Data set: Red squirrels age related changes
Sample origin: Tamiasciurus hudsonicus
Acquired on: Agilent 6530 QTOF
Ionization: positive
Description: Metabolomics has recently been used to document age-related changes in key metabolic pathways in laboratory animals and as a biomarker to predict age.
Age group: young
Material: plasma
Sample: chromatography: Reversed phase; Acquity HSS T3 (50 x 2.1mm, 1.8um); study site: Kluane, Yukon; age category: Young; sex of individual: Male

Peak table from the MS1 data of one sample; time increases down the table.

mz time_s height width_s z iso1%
332.874 744 2.7e3 19 - -
247.110 745 4.4e3 5 1 19
498.805 745 3.4e3 17 1 23
149.003 745 3.1e3 222 - -
184.990 746 4.2e3 22 - -
238.142 747 3.9e3 5 1 27
198.148 747 2.8e3 5 - -
155.107 747 5.6e3 5 1 12
142.159 747 4.3e3 6 - -
195.101 748 1.0e4 6 1 10
237.112 748 2.9e3 6 - -
209.119 749 3.0e3 6 - -
231.101 751 3.0e3 5 - -
139.965 754 2.8e3 135 - -
220.091 755 4.8e3 5 - -
235.133 757 3.2e3 6 1 17
451.157 757 3.0e3 5 - -
221.110 758 3.4e3 4 - -
369.154 758 5.1e3 5 - -
384.205 758 3.8e3 5 2 43
381.726 758 3.1e3 5 - -
243.079 761 1.2e4 5 1 14
565.263 761 7.8e3 6 1 33
265.061 762 1.5e4 4 1 16
220.091 766 5.4e3 7 - -
392.193 766 3.0e3 5 1 30
397.149 767 7.5e3 5 1 20
181.122 767 5.8e3 6 1 13
531.221 767 3.8e3 5 1 32
491.228 767 6.2e3 5 1 32
315.196 767 5.6e3 5 1 26
426.216 767 3.4e3 4 2 38
383.170 767 2.9e3 5 1 24
264.163 770 8.6e3 11 - -
184.989 770 3.8e3 5 - -
253.142 773 3.2e3 6 - -
383.169 776 3.0e3 6 - -
184.991 778 4.4e3 26 - -
202.147 779 2.7e3 4 - -
224.130 779 3.1e3 9 - -
157.122 780 5.1e3 6 1 15
406.219 780 2.9e3 4 2 53
225.117 780 2.9e3 6 - -
139.111 780 4.8e3 6 - -
197.115 781 4.5e3 6 - -
209.117 781 2.7e3 9 - -
379.210 785 2.8e3 5 - -
166.087 785 3.8e3 6 - -
253.178 786 6.1e3 9 - -
448.228 788 2.9e3 5 2 37
297.184 789 6.9e3 5 1 23
531.221 789 4.2e3 5 1 27
469.205 790 5.4e3 5 1 26
143.960 790 5.2e3 140 - -
207.136 790 5.1e3 6 1 19
314.233 791 1.5e4 5 - -
175.148 791 9.5e3 5 1 15
185.117 791 5.4e3 6 - -
225.111 791 1.1e4 6 1 12
441.121 791 2.7e3 4 1 29
135.116 792 4.6e3 5 1 13
561.231 793 5.8e3 6 1 33
521.239 793 3.6e3 6 1 33
345.207 793 3.3e3 4 - -
539.250 793 5.4e3 6 1 35
343.141 796 2.9e3 6 - -
184.134 796 3.0e3 6 - -
240.093 797 3.8e3 6 - -
180.034 797 3.2e3 6 - -
224.126 797 1.8e4 5 - -
202.144 797 1.6e4 5 1 14
245.072 797 1.3e4 6 - -
120.550 797 5.0e3 6 - -
156.138 797 4.8e3 5 - -
180.091 797 4.0e3 5 2 18
297.091 797 3.4e3 5 1 18
141.063 798 6.0e3 7 - -
200.604 798 3.6e3 5 2 36
225.126 798 3.4e3 3 - -
183.100 798 3.2e3 8 - -
166.087 799 6.7e3 5 - -
237.115 800 3.6e3 7 - -
203.105 801 4.9e3 6 1 19
181.122 802 5.4e3 7 - -
221.117 806 3.8e3 5 - -
287.176 810 8.1e3 6 1 24
227.127 810 3.4e3 6 - -
383.185 812 4.9e3 9 1 28
389.231 814 8.2e3 6 1 27
331.225 814 3.5e3 5 - -
361.202 816 1.3e4 7 1 25
223.131 817 3.2e3 10 - -
139.965 819 2.8e3 60 - -
537.268 819 3.4e3 8 1 43
462.244 821 3.6e3 5 1 34
214.090 821 6.3e3 5 - -
236.073 822 6.1e3 5 - -
383.170 823 6.7e3 5 - -
422.131 823 3.2e3 5 2 60
356.244 824 5.0e3 5 1 21
